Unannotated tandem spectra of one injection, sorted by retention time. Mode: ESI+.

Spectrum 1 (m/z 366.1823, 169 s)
mass/charge: 205.038 217.039 218.045 288.114 289.097 306.122 344.119 346.120 347.122 364.130
intensity: 169 81 83 69 46 100 46 992 248 1000

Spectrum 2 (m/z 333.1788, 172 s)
mass/charge: 203.061 204.067 205.076 231.056 231.091 245.107 246.110 288.149 289.153 314.129
intensity: 122 173 153 153 183 1000 191 810 188 315

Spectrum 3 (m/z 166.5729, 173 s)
mass/charge: 84.960 109.042 132.020 134.040 135.047 136.055 148.056 155.060 161.024 163.064
intensity: 170 164 146 168 310 1000 835 747 334 716

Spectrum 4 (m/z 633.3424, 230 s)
mass/charge: 133.085 393.208 437.235 481.257 630.329 630.828 631.333 631.836 633.339
intensity: 40 27 30 30 228 198 82 40 1000

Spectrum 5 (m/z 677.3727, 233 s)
mass/charge: 133.088 137.058 349.178 437.233 481.278 674.357 674.859 675.362 677.364
intensity: 24 21 21 21 28 246 218 60 1000

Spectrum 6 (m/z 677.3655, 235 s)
mass/charge: 89.061 133.086 652.355 674.354 674.860 675.359 677.365
intensity: 33 34 22 183 163 87 1000

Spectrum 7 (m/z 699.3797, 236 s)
mass/charge: 89.058 133.084 437.238 622.029 644.011 696.368 696.869 697.367 697.871 699.378
intensity: 32 40 32 21 25 264 190 95 40 1000

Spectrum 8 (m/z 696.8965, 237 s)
mass/charge: 89.060 133.087 622.035
intensity: 1000 749 220

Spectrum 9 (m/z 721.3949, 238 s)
mass/charge: 89.061 133.086 393.208 437.240 718.383 718.885 719.381 719.890 721.391
intensity: 23 53 30 25 302 181 52 34 1000

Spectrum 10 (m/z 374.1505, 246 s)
mass/charge: 58.961 230.048 231.057 243.055 247.932 272.085 331.950 356.140 357.143 374.150
intensity: 44 80 108 259 70 59 39 700 141 1000

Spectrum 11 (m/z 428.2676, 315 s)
mass/charge: 159.116 199.147 213.164 245.154 261.185 355.262 356.265 373.272 393.210 411.219
intensity: 52 80 97 63 49 1000 267 69 59 132

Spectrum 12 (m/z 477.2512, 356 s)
mass/charge: 395.222 413.236 414.243 431.246 432.249 449.258 450.262 451.265 467.269 468.268
intensity: 58 155 64 489 158 1000 261 46 153 35

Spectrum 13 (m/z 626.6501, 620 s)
mass/charge: 331.952 456.990 477.993 540.009 541.009 542.003 560.022 623.032 624.034 625.041
intensity: 48 54 63 49 144 54 51 1000 686 91

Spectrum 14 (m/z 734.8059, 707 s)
mass/charge: 90.977 156.987 158.963 226.951 227.949 294.937 362.926
intensity: 86 52 348 1000 65 90 105

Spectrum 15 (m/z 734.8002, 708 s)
mass/charge: 90.976 156.984 158.963 226.950 227.953 294.939 362.923 430.923
intensity: 65 61 238 1000 55 147 100 67

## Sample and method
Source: Homo sapiens
Acquired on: impact
Material: feces
Treatment: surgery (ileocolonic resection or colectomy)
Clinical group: Crohn's disease
Dataset: SEED Grants - IBD Fecal
Tags: GNPS, IBD, Fecal, Metabolomics
Repository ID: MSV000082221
